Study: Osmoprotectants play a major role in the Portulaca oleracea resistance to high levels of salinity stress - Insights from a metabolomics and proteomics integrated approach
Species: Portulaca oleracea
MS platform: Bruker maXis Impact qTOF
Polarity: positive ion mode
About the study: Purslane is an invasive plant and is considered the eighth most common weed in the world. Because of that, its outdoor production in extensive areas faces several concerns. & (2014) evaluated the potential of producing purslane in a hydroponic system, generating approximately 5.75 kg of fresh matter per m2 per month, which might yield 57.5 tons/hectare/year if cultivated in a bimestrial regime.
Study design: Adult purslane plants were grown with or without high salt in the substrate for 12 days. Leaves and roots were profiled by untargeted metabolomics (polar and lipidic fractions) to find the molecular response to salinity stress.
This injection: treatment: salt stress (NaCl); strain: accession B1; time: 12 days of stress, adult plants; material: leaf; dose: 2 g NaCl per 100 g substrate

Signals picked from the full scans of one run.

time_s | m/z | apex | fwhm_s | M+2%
6 | 839.8 | 1.1e4 | 3 | -
6 | 873.3 | 9.7e3 | 3 | -
6 | 839.3 | 8.9e3 | 2 | -
6 | 941.3 | 8.4e3 | 3 | -
6 | 771.4 | 8.2e3 | 3 | -
6 | 929.5 | 7.9e3 | 3 | -
6 | 952.1 | 7.5e3 | 3 | -
6 | 737.4 | 6.0e3 | 3 | -
6 | 668.9 | 5.9e3 | 3 | -
6 | 884.2 | 4.5e3 | 3 | -
6 | 975.1 | 4.5e3 | 3 | -
6 | 906.8 | 5.8e4 | 4 | 6
6 | 940.8 | 2.8e4 | 3 | 8
6 | 907.3 | 1.0e4 | 3 | -
6 | 975.3 | 9.6e3 | 3 | -
6 | 997.5 | 8.9e3 | 3 | -
6 | 805.3 | 8.8e3 | 3 | -
6 | 242.9 | 6.7e3 | 3 | -
6 | 952.5 | 4.5e3 | 3 | -
6 | 907.2 | 3.7e3 | 3 | -
7 | 997.8 | 4.0e3 | 3 | -
7 | 861.5 | 3.4e3 | 3 | -
7 | 703.4 | 3.1e3 | 3 | -
7 | 157.1 | 2.9e4 | 4 | -
7 | 81.0 | 1.5e4 | 4 | -
9 | 121.1 | 5.3e3 | 36 | -
30 | 118.1 | 5.9e3 | 34 | -
34 | 224.1 | 6.7e3 | 36 | -
39 | 84.1 | 3.9e3 | 35 | -
42 | 142.0 | 3.5e3 | 4 | -
42 | 88.0 | 2.1e4 | 1 | -
43 | 185.1 | 2.1e4 | 1 | -
43 | 99.0 | 8.4e3 | 1 | -
43 | 299.0 | 4.6e3 | 2 | -
44 | 241.0 | 3.1e4 | 2 | -
44 | 98.0 | 5.3e3 | 2 | -
44 | 159.0 | 4.3e3 | 3 | -
45 | 259.0 | 1.1e5 | 2 | -
45 | 163.0 | 7.1e4 | 4 | 14
45 | 88.5 | 5.3e4 | 6 | -
